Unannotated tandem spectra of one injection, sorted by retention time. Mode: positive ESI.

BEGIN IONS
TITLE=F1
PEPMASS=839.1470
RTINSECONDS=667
115.1562 18
159.0284 12
160.0258 13
227.0359 57
231.2794 13
236.7406 14
273.2844 12
293.2514 12
321.3330 12
363.0624 51
407.4032 12
431.0775 100
494.7527 16
495.7493 14
499.0968 27
569.4876 15
613.8200 12
635.1454 13
END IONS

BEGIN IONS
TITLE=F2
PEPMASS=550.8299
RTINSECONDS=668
121.1069 10
159.0284 9
191.1389 9
263.2716 8
305.2429 8
307.3470 8
445.1590 8
492.7433 12
497.6035 8
517.5405 8
534.7557 10
535.7640 11
547.5102 10
548.5288 12
548.5751 15
548.6390 9
548.7808 26
550.8346 100
END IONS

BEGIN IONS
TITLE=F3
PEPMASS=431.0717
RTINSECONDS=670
114.0490 10
146.0442 9
159.0231 84
160.0255 12
208.2104 10
227.0387 100
240.9291 11
285.1400 10
285.1871 11
303.3435 10
317.3162 12
327.3544 10
361.3145 12
413.2189 11
427.7121 10
429.4327 12
429.4630 43
429.4921 21
END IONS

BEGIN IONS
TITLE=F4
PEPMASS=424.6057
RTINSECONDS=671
117.9744 76
121.1499 63
135.1676 100
147.0393 70
154.1248 62
159.1720 76
176.1068 68
179.1762 62
195.1689 68
215.2571 86
255.2589 75
293.2128 73
295.2751 71
302.0103 70
321.3819 65
335.3036 71
359.3962 86
422.5075 81
END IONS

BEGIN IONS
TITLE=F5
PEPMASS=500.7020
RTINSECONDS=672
91.0090 12
156.1966 12
159.0251 100
175.1875 12
227.0375 79
233.2045 12
237.2005 23
255.2158 15
257.2390 13
269.3143 12
289.2708 12
423.3304 14
443.4435 12
443.5210 15
470.0383 13
485.5182 13
497.7718 52
498.7673 24
END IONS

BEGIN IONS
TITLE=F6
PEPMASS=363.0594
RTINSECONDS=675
91.0117 14
159.0301 66
160.0374 9
200.1875 10
207.2158 9
210.1690 8
211.1397 9
227.0417 10
229.1397 9
256.7380 9
276.3106 8
297.2848 12
301.2639 11
321.2556 9
348.3531 9
361.3103 11
361.3745 37
361.4178 100
END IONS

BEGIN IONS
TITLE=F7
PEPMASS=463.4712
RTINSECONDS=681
123.1344 16
137.1676 11
137.9333 13
181.1157 12
226.8088 12
249.1635 12
263.8035 13
275.2370 14
277.3170 12
375.4236 12
401.4539 23
405.4881 22
407.4786 14
446.5439 12
461.4532 31
461.4992 30
461.5291 25
463.4719 100
END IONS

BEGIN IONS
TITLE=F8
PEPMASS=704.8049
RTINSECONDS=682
159.0245 19
190.1982 13
227.0396 100
228.0438 12
279.1955 11
286.2529 34
295.0560 13
304.2739 32
322.2914 51
350.2990 39
351.2953 20
363.0716 43
434.4590 35
435.4602 17
462.4670 34
463.4670 14
592.6552 14
702.6999 14
END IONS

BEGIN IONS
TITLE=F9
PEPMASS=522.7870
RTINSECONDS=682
213.2078 4
214.8955 4
229.1691 4
235.2231 4
250.9840 4
262.8004 4
314.9418 4
331.3030 4
337.3293 4
410.7509 4
417.3000 4
467.4521 4
481.4492 4
507.7309 4
520.5223 4
520.6439 5
520.6943 6
520.7880 100
END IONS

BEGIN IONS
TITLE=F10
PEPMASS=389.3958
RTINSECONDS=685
123.0930 11
137.1450 8
180.0599 8
210.1571 10
215.2139 9
239.1778 8
243.2119 10
263.1973 9
265.2746 8
267.2722 11
303.2673 9
331.3362 9
352.8999 9
361.3332 8
373.3885 9
387.3455 14
387.3828 12
389.3976 100
END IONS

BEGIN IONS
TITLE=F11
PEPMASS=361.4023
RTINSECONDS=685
91.0107 22
105.0046 33
123.0842 25
159.0234 100
191.0564 24
191.1444 22
205.1633 27
215.1146 22
223.1941 29
227.0373 28
251.2174 28
265.2616 22
275.2944 25
291.2598 22
305.2638 30
343.2890 25
343.3222 26
359.3538 22
END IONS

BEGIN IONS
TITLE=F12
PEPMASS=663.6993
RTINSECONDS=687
195.1731 22
227.0306 40
251.2140 21
283.1797 21
327.2588 20
363.3462 23
369.0368 20
395.3538 20
481.4052 25
495.4342 55
496.4518 31
551.5214 87
552.5193 58
553.5149 20
562.5782 23
607.6019 100
608.6074 37
661.7061 30
END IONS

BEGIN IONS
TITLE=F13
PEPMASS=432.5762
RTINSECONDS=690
90.9949 17
123.0874 15
139.1555 17
145.0372 15
157.1558 15
159.0188 100
191.1309 15
227.0331 30
231.1819 19
248.1815 15
249.2677 17
289.3288 18
297.2199 15
333.2890 15
333.3665 15
375.3463 21
389.3615 15
404.3613 15
END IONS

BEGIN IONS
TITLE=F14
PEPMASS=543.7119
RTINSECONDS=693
105.0298 40
123.0850 41
135.0512 40
227.0380 52
244.2092 44
247.2872 41
262.2062 43
321.2761 53
360.4259 41
429.2632 43
459.5416 57
485.5085 41
511.8421 42
540.5562 42
541.5569 44
541.5991 73
541.6774 100
541.7242 59
END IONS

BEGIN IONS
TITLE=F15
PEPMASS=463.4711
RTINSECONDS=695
73.0254 40
98.9461 49
121.1018 39
135.1249 41
161.1829 38
171.0771 34
209.1441 34
209.1901 48
223.1775 50
251.2176 38
273.2013 41
363.3428 38
375.4504 38
407.3365 37
443.4872 46
461.4222 98
461.4746 98
461.5162 100
END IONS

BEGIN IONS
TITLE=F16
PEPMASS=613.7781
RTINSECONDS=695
195.1935 25
227.0209 27
271.0670 35
291.2696 25
307.2869 23
359.3171 23
380.4073 21
389.1020 23
409.3999 23
464.7080 25
515.6501 28
529.6350 30
546.7382 23
554.6461 21
611.5493 31
611.5709 22
611.5844 22
611.7388 100
END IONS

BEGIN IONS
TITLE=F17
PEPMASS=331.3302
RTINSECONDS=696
147.1326 53
203.1889 56
274.2100 44
275.2162 78
275.2492 36
289.2529 49
302.2461 63
314.2426 54
314.2814 37
317.3092 38
329.2996 100
END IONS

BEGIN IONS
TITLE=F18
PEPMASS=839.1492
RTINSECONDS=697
128.0907 24
172.1755 25
173.1357 72
174.1463 24
175.0921 26
175.1792 37
176.1810 57
176.2045 48
177.1986 27
179.1716 46
227.0236 78
295.0349 37
363.0451 70
431.0578 100
499.0703 29
567.0792 31
685.6677 26
701.6414 30
END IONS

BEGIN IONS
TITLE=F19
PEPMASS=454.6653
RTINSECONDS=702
109.1392 7
135.1644 7
138.1755 7
185.9514 7
197.9852 6
221.2691 7
239.1985 7
252.9640 8
261.1592 7
283.2092 7
283.2661 7
321.2583 6
353.3422 7
366.0752 8
385.3216 7
408.2726 7
416.4170 9
454.6595 100
END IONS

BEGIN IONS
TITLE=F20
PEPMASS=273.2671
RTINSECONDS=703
59.0914 5
135.0493 30
176.2060 37
197.9580 38
213.1285 45
215.1441 45
271.2304 41
273.2639 100
END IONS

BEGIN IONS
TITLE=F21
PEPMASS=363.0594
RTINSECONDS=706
99.1056 14
159.0203 100
193.1579 12
193.1856 10
205.1552 12
207.2110 11
223.1723 10
227.0322 49
231.2216 10
249.2795 11
266.2465 11
273.1404 11
277.2435 20
291.2792 13
360.3888 15
361.2918 19
361.3645 63
361.3991 61
END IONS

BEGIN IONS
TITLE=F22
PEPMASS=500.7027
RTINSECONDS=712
159.0188 100
163.0138 14
165.1709 11
188.1300 11
197.1523 10
227.0319 61
227.0710 10
233.1946 12
243.2121 10
255.2496 10
319.3396 10
331.3413 10
362.2063 10
442.4349 10
458.9738 11
497.7251 22
498.5684 11
500.6964 77
END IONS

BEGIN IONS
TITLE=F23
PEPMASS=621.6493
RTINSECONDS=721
121.1446 19
159.0241 21
179.1003 19
179.1376 20
195.1730 18
217.1198 19
260.2003 19
289.3243 19
295.0540 18
319.2846 19
337.2985 27
363.0619 18
389.3263 18
520.7758 47
522.7923 26
619.6308 48
619.7465 22
621.6571 100
END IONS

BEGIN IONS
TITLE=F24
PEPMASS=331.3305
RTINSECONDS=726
97.0970 12
97.9045 19
119.1307 18
123.1242 13
123.1662 15
138.1167 15
193.1646 20
196.1890 17
203.1984 20
227.1162 9
240.2199 12
263.2366 15
273.2742 14
275.2223 10
275.2686 14
329.3173 28
329.3894 16
331.3350 100
END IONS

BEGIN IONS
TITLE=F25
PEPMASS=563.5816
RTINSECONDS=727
57.0484 9
108.1238 7
159.0230 57
208.1825 7
227.0366 100
235.8252 9
289.2932 8
295.1559 7
357.3641 7
365.3631 7
510.7567 8
522.7625 8
545.5370 7
560.5504 7
560.6693 10
561.5504 14
561.5869 19
561.6626 9
END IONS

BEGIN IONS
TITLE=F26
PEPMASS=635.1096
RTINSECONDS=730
151.0917 6
157.0159 6
159.0235 15
181.1894 7
205.1582 6
227.0376 100
228.0415 8
231.1914 6
293.2888 6
295.0629 12
303.3133 6
351.1270 7
363.0676 6
380.0696 6
431.5208 6
522.7885 9
631.7596 7
632.7099 8
END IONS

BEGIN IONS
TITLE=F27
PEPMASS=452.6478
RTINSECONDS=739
95.1256 3
125.1460 3
145.0484 3
147.1705 2
193.1549 4
210.1571 3
225.1970 3
251.1890 3
277.2067 3
307.2947 3
318.3240 3
336.6754 3
339.2075 2
356.0442 3
386.4222 3
450.0483 2
450.5396 3
452.6537 100
END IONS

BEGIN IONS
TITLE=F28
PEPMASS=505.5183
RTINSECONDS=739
177.1577 13
257.2124 9
261.2408 9
276.2629 10
291.3379 11
305.2464 9
305.2967 10
419.4723 12
436.3293 10
441.4261 10
445.4632 14
447.5014 10
503.4934 17
503.5701 16
503.5812 14
503.5895 22
503.6621 10
505.5245 100
END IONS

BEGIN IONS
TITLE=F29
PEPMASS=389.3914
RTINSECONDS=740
110.1428 8
139.1265 6
149.0778 7
156.1312 7
165.1111 6
171.0307 6
179.0534 8
187.1831 6
203.1015 7
229.9413 6
235.2232 8
251.2206 9
257.1167 8
345.3649 7
387.2775 6
387.3820 10
387.4210 9
389.3972 100
END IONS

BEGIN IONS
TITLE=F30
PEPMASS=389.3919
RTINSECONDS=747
91.0877 8
121.0707 9
121.1417 9
125.0652 8
132.0107 8
148.1680 8
179.0633 17
185.0469 9
191.1399 8
203.1705 8
207.1419 10
207.1779 10
320.1489 10
329.2772 9
331.2971 8
370.4446 9
387.3770 20
389.3918 100
END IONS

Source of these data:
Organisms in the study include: Acropora, Porites
Acquired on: maXis
Study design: Coral holobionts on remote reef islands were sampled along transects across the interface with competing algae or other corals. Samples A to E run from coral, through the interaction zone, into the competitor. The study tests how self versus non-self interactions change the coral metabolome.
Sample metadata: material: coral or algae tissue disc; extract: 70% methanol; setting: Vostok island; transect sample: A; method: maXis qTOF positive mode
Project: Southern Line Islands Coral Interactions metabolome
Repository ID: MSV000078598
